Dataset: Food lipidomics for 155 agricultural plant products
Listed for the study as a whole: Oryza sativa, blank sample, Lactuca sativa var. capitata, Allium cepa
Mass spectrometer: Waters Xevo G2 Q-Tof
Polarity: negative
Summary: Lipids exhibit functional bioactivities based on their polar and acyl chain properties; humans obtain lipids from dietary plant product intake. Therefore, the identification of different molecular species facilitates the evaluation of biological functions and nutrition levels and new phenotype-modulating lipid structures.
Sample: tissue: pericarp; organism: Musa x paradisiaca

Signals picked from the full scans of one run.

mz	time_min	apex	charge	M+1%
504.313	1.72	2.7e2	-	-
576.215	1.72	6.5e2	-	-
189.860	1.72	2.5e2	-	-
106.044	1.72	2.3e2	-	-
341.911	1.73	2.5e2	-	-
143.867	1.73	2.4e2	-	-
477.279	1.74	7.5e2	-	-
299.201	1.75	2.2e2	-	-
199.807	1.75	5.9e2	-	-
127.872	1.76	1.8e2	-	-
257.820	1.76	7.7e2	-	-
109.042	1.76	5.8e2	-	-
119.025	1.76	4.3e2	-	-
259.815	1.76	3.4e2	-	-
299.865	1.77	4.1e2	-	-
303.940	1.77	2.8e2	-	-
142.880	1.77	2.6e2	-	-
220.843	1.77	2.1e2	-	-
144.054	1.79	3.4e2	-	-
648.117	1.79	2.9e2	-	-
187.862	1.81	6.9e2	-	-
551.306	1.81	2.2e2	-	-
653.372	1.82	6.2e2	-	-
116.026	1.82	4.3e2	-	-
223.840	1.82	2.8e2	-	-
158.975	1.83	4.9e2	-	-
307.932	1.84	1.8e2	-	-
716.359	1.84	4.9e2	-	-
671.473	1.84	1.9e2	-	-
261.891	1.85	6.2e2	-	-
322.714	1.85	4.5e2	-	-
144.884	1.86	6.9e2	-	-
220.851	1.86	2.3e2	-	-
142.883	1.86	3.0e2	-	-
261.898	1.87	7.3e2	-	-
109.038	1.88	7.3e2	-	-
144.880	1.88	3.7e2	-	-
164.837	1.88	2.1e2	-	-
223.840	1.89	2.1e2	-	-
557.320	1.89	4.6e2	-	-
259.820	1.89	3.7e2	-	-
324.712	1.89	2.1e2	-	-
130.038	1.89	6.4e2	-	-
320.717	1.89	4.8e2	-	-
322.718	1.89	4.0e2	-	-
303.942	1.91	3.0e2	-	-
144.874	1.91	2.2e2	-	-
199.805	1.92	7.1e2	-	-
530.303	1.92	5.7e2	-	-
101.935	1.92	3.3e2	-	-
948.610	1.92	2.7e2	-	-
510.229	1.93	2.5e2	-	-
906.556	1.94	3.5e2	-	-
144.924	1.94	3.4e2	-	-
537.261	1.95	2.2e2	-	-
160.842	1.96	3.3e2	-	-
217.850	1.96	2.3e2	-	-
162.839	1.97	7.6e2	-	-
158.975	1.97	4.8e2	-	-
297.867	1.97	5.1e2	-	-
259.817	1.97	2.8e2	-	-
437.269	1.97	2.1e2	-	-
243.902	1.98	2.2e2	-	-
225.802	1.98	2.0e2	-	-
142.881	1.98	2.8e2	-	-
130.041	1.98	2.1e2	-	-
162.837	1.99	5.6e2	-	-
106.037	1.99	3.2e2	-	-
201.803	1.99	3.2e2	-	-
146.963	1.99	2.3e2	-	-
134.036	1.99	2.1e2	-	-
324.713	2.00	6.8e2	-	-
299.866	2.00	6.9e2	-	-
303.941	2.00	4.4e2	-	-
118.921	2.00	2.2e2	-	-
320.713	2.01	5.7e2	-	-
566.352	2.02	4.8e2	-	-
141.866	2.02	3.5e2	-	-
530.298	2.02	2.0e2	-	-
199.803	2.02	6.7e2	-	-
478.303	2.02	5.7e2	-	-
189.860	2.02	2.6e2	-	-
339.919	2.03	3.6e2	-	-
341.908	2.03	3.3e2	-	-
146.881	2.03	1.9e2	-	-
160.841	2.04	3.9e2	-	-
133.014	2.04	2.8e2	-	-
101.933	2.04	2.5e2	-	-
592.298	2.04	3.3e2	-	-
123.054	2.04	2.7e2	-	-
222.841	2.04	2.1e2	-	-
541.328	2.05	2.4e2	-	-
142.882	2.05	2.2e2	-	-
322.718	2.05	5.3e2	-	-
187.856	2.05	4.5e2	-	-
144.925	2.05	3.4e2	-	-
127.871	2.05	2.6e2	-	-
123.057	2.05	2.0e2	-	-
255.824	2.06	5.8e2	-	-
107.024	2.06	3.2e2	-	-
199.805	2.06	5.0e2	-	-
210.950	2.07	2.2e2	-	-
261.895	2.07	7.0e2	-	-
160.838	2.07	5.5e2	-	-
121.040	2.09	2.4e2	-	-
158.976	2.09	5.1e2	-	-
299.856	2.09	1.8e2	-	-
320.717	2.10	5.0e2	-	-
318.719	2.10	3.3e2	-	-
148.051	2.10	2.4e2	-	-
299.201	2.11	2.5e2	-	-
546.316	2.11	2.3e2	-	-
299.865	2.11	2.6e2	-	-
124.050	2.11	1.8e2	-	-
297.866	2.12	4.8e2	-	-
125.032	2.12	3.4e2	-	-
259.817	2.12	2.7e2	-	-
133.017	2.12	3.2e2	-	-
305.939	2.12	2.7e2	-	-
261.900	2.12	6.0e2	-	-
320.720	2.13	5.5e2	-	-
162.836	2.13	5.4e2	-	-
206.976	2.13	2.6e2	-	-
322.716	2.13	4.1e2	-	-
199.800	2.14	7.7e2	-	-
133.014	2.14	3.2e2	-	-
263.890	2.15	4.4e2	-	-
678.356	2.15	3.0e2	-	-
159.977	2.15	2.2e2	-	-
602.346	2.16	4.7e2	-	-
130.043	2.16	3.0e2	-	-
725.365	2.16	2.5e2	-	-
115.003	2.16	2.2e2	-	-
146.965	2.16	1.8e2	-	-
493.298	2.17	6.7e2	-	-
110.037	2.17	2.1e2	-	-
144.883	2.18	3.9e2	-	-
760.291	2.18	2.7e2	-	-
430.628	2.19	2.0e2	-	-
124.052	2.19	1.8e2	-	-
142.883	2.20	4.6e2	-	-
210.952	2.20	2.7e2	-	-
177.907	2.20	2.7e2	-	-
698.381	2.20	2.4e2	-	-
662.337	2.21	7.6e2	-	-
199.803	2.21	7.5e2	-	-
259.818	2.21	3.6e2	-	-
601.344	2.21	3.4e2	-	-
551.354	2.22	6.9e2	-	-
144.879	2.22	3.0e2	-	-
320.721	2.22	2.2e2	-	-
199.808	2.23	7.8e2	-	-
252.989	2.23	1.9e2	-	-
257.817	2.23	5.4e2	-	-
297.868	2.23	3.4e2	-	-
682.298	2.23	1.9e2	-	-
148.051	2.23	1.9e2	-	-
158.979	2.25	6.2e2	-	-
627.372	2.25	6.5e2	-	-
261.889	2.25	6.2e2	-	-
671.460	2.25	1.8e2	-	-
299.868	2.26	3.9e2	-	-
612.375	2.26	3.1e2	-	-
662.328	2.26	6.4e2	-	-
106.039	2.26	2.9e2	-	-
305.937	2.26	2.1e2	-	-
297.874	2.27	3.2e2	-	-
182.835	2.27	2.0e2	-	-
116.926	2.27	1.9e2	-	-
263.893	2.28	3.0e2	-	-
299.202	2.28	2.4e2	-	-
144.926	2.28	2.2e2	-	-
142.886	2.29	2.6e2	-	-
339.914	2.29	2.4e2	-	-
222.833	2.29	2.3e2	-	-
318.717	2.29	2.1e2	-	-
210.947	2.30	2.0e2	-	-
509.346	2.31	3.9e2	-	-
187.861	2.31	3.4e2	-	-
134.893	2.31	3.1e2	-	-
121.042	2.32	4.6e2	-	-
144.879	2.33	5.1e2	-	-
297.865	2.33	3.2e2	-	-
107.024	2.33	2.2e2	-	-
744.400	2.33	1.9e2	-	-
255.823	2.34	8.1e2	-	-
263.888	2.34	4.5e2	-	-
162.838	2.34	3.6e2	-	-
142.881	2.34	2.6e2	-	-
261.894	2.34	5.6e2	-	-
727.414	2.34	4.7e2	-	-
144.924	2.34	2.5e2	-	-
320.716	2.35	3.9e2	-	-
153.866	2.35	2.2e2	-	-
255.821	2.35	6.3e2	-	-
160.839	2.35	4.8e2	-	-
396.112	2.35	3.4e2	-	-
130.039	2.35	2.2e2	-	-
107.027	2.35	1.9e2	-	-
223.840	2.36	2.7e2	-	-
148.050	2.36	2.5e2	-	-
158.976	2.37	8.0e2	-	-
423.145	2.37	3.9e2	-	-
443.063	2.37	2.5e2	-	-
638.366	2.38	5.1e2	-	-
259.817	2.38	3.3e2	-	-
657.373	2.38	3.1e2	-	-
225.797	2.38	2.9e2	-	-
398.126	2.38	2.5e2	-	-
498.076	2.39	4.3e2	-	-
500.066	2.39	3.4e2	-	-
101.933	2.39	2.1e2	-	-
407.150	2.39	3.5e2	-	-
106.043	2.39	2.2e2	-	-
144.925	2.40	3.8e2	-	-
406.146	2.41	6.0e2	-	-
299.201	2.42	3.7e2	-	-
243.905	2.42	2.2e2	-	-
189.858	2.43	2.2e2	-	-
322.718	2.43	4.7e2	-	-
136.049	2.43	2.6e2	-	-
320.717	2.44	4.5e2	-	-
303.941	2.44	2.1e2	-	-
199.804	2.45	6.0e2	-	-
162.841	2.45	4.4e2	-	-
297.868	2.45	3.7e2	-	-
299.863	2.45	3.6e2	-	-
116.924	2.45	2.2e2	-	-
130.038	2.45	2.0e2	-	-
322.714	2.45	8.1e2	-	-
299.205	2.45	2.6e2	-	-
109.041	2.46	6.1e2	-	-
144.879	2.46	2.9e2	-	-
259.814	2.46	2.5e2	-	-
169.877	2.46	1.9e2	-	-
110.026	2.46	1.8e2	-	-
101.932	2.47	2.5e2	-	-
158.978	2.47	8.2e2	-	-
109.037	2.48	4.5e2	-	-
299.872	2.48	3.6e2	-	-
475.344	2.48	2.3e2	-	-
187.864	2.48	2.2e2	-	-
160.840	2.48	4.4e2	-	-
223.843	2.49	2.3e2	-	-
297.872	2.49	3.6e2	-	-
142.884	2.49	2.9e2	-	-
324.714	2.49	3.2e2	-	-
109.044	2.50	7.5e2	-	-
133.013	2.50	5.3e2	-	-
144.924	2.50	5.8e2	-	-
199.802	2.51	4.5e2	-	-
134.893	2.51	3.6e2	-	-
322.717	2.52	6.7e2	-	-
187.861	2.52	2.2e2	-	-
144.881	2.52	4.7e2	-	-
263.892	2.52	2.6e2	-	-
210.957	2.52	2.5e2	-	-
261.892	2.53	5.3e2	-	-
199.805	2.54	7.2e2	-	-
299.203	2.54	3.7e2	-	-
297.867	2.54	3.0e2	-	-
107.026	2.54	2.4e2	-	-
255.823	2.55	7.3e2	-	-
261.894	2.55	4.5e2	-	-
322.712	2.56	5.5e2	-	-
187.864	2.56	3.0e2	-	-
610.371	2.57	2.8e2	-	-
134.038	2.57	2.6e2	-	-
116.930	2.57	2.2e2	-	-
144.920	2.58	4.0e2	-	-
133.016	2.59	2.0e2	-	-
124.050	2.59	2.2e2	-	-
299.864	2.59	3.1e2	-	-
320.716	2.60	5.3e2	-	-
322.718	2.60	4.6e2	-	-
109.039	2.60	6.6e2	-	-
261.890	2.60	4.4e2	-	-
225.799	2.60	3.0e2	-	-
101.934	2.60	2.2e2	-	-
160.844	2.61	3.3e2	-	-
187.858	2.61	2.2e2	-	-
158.975	2.62	7.7e2	-	-
162.839	2.62	5.6e2	-	-
142.883	2.62	5.1e2	-	-
223.839	2.62	2.6e2	-	-
322.712	2.62	4.3e2	-	-
243.897	2.62	2.4e2	-	-
200.859	2.62	5.1e2	-	-
297.873	2.63	3.0e2	-	-
144.882	2.64	3.5e2	-	-
201.801	2.64	2.4e2	-	-
255.825	2.64	6.9e2	-	-
164.838	2.65	2.9e2	-	-
299.202	2.65	2.8e2	-	-
318.716	2.65	1.8e2	-	-
398.131	2.66	6.3e2	-	-
199.807	2.66	5.6e2	-	-
223.835	2.66	4.8e2	-	-
408.164	2.66	4.0e2	-	-
191.015	2.66	3.4e2	-	-
157.052	2.66	2.0e2	-	-
442.071	2.67	5.5e2	-	-
144.878	2.67	3.9e2	-	-
440.070	2.68	6.0e2	-	-
380.167	2.69	8.0e2	-	-
502.087	2.69	3.0e2	-	-
160.841	2.70	4.5e2	-	-
144.920	2.70	2.4e2	-	-
259.824	2.70	1.8e2	-	-
115.004	2.72	3.8e2	-	-
120.056	2.72	3.8e2	-	-
148.051	2.72	2.3e2	-	-
324.713	2.73	2.6e2	-	-
471.363	2.73	1.9e2	-	-
144.924	2.73	2.9e2	-	-
118.923	2.73	2.0e2	-	-
322.715	2.74	6.4e2	-	-
153.871	2.75	2.2e2	-	-
101.932	2.76	2.7e2	-	-
162.832	2.76	2.0e2	-	-
109.041	2.76	5.5e2	-	-
133.014	2.76	3.0e2	-	-
200.856	2.76	2.2e2	-	-
263.888	2.76	4.4e2	-	-
223.836	2.76	2.7e2	-	-
465.307	2.78	4.5e2	-	-
121.038	2.78	2.9e2	-	-
261.894	2.78	4.4e2	-	-
159.986	2.79	2.7e2	-	-
146.877	2.79	2.7e2	-	-
341.910	2.79	2.6e2	-	-
121.042	2.79	2.0e2	-	-
142.883	2.81	3.6e2	-	-
201.801	2.81	2.1e2	-	-
495.362	2.81	1.9e2	-	-
299.866	2.81	4.0e2	-	-
144.919	2.81	4.0e2	-	-
101.937	2.81	3.1e2	-	-
160.841	2.82	4.5e2	-	-
134.034	2.82	3.1e2	-	-
162.836	2.82	3.1e2	-	-
148.046	2.82	2.6e2	-	-
505.400	2.82	2.6e2	-	-
159.977	2.84	3.0e2	-	-
182.834	2.84	2.8e2	-	-
142.880	2.84	2.0e2	-	-
225.801	2.84	2.3e2	-	-
107.026	2.84	2.0e2	-	-
255.822	2.85	5.6e2	-	-
116.925	2.85	4.8e2	-	-
134.896	2.85	2.1e2	-	-
101.932	2.85	2.8e2	-	-
189.860	2.85	2.3e2	-	-
430.630	2.85	1.8e2	-	-
222.833	2.86	6.7e2	-	-
324.712	2.87	5.8e2	-	-
160.845	2.87	3.9e2	-	-
156.052	2.87	1.9e2	-	-
320.717	2.87	5.8e2	-	-
121.038	2.87	4.6e2	-	-
223.842	2.87	4.2e2	-	-
243.903	2.87	3.2e2	-	-
162.839	2.88	4.2e2	-	-
256.243	2.88	3.5e2	-	-
357.164	2.88	3.5e2	-	-
142.883	2.88	3.1e2	-	-
148.051	2.88	3.8e2	-	-
164.838	2.88	3.8e2	-	-
376.134	2.88	2.9e2	-	-
195.068	2.88	2.1e2	-	-
374.138	2.89	5.2e2	-	-
299.205	2.89	2.5e2	-	-
144.882	2.89	6.5e2	-	-
134.035	2.89	3.4e2	-	-
596.382	2.89	3.0e2	-	-
199.804	2.90	6.1e2	-	-
356.164	2.90	4.4e2	-	-
121.042	2.90	2.0e2	-	-
243.898	2.90	1.8e2	-	-
671.486	2.90	2.8e2	-	-
201.802	2.91	4.7e2	-	-
200.857	2.91	2.4e2	-	-
119.025	2.91	1.9e2	-	-
106.042	2.92	2.0e2	-	-
384.159	2.92	4.8e2	-	-
174.954	2.92	1.9e2	-	-
320.722	2.92	4.5e2	-	-
144.877	2.92	3.5e2	-	-
318.717	2.92	3.3e2	-	-
121.045	2.92	2.0e2	-	-
225.797	2.94	3.1e2	-	-
153.869	2.94	2.4e2	-	-
124.047	2.95	3.3e2	-	-
146.965	2.95	2.2e2	-	-
160.841	2.95	3.8e2	-	-
136.047	2.95	2.0e2	-	-
199.804	2.96	6.7e2	-	-
324.708	2.96	1.8e2	-	-
121.039	2.97	4.9e2	-	-
133.012	2.97	2.6e2	-	-
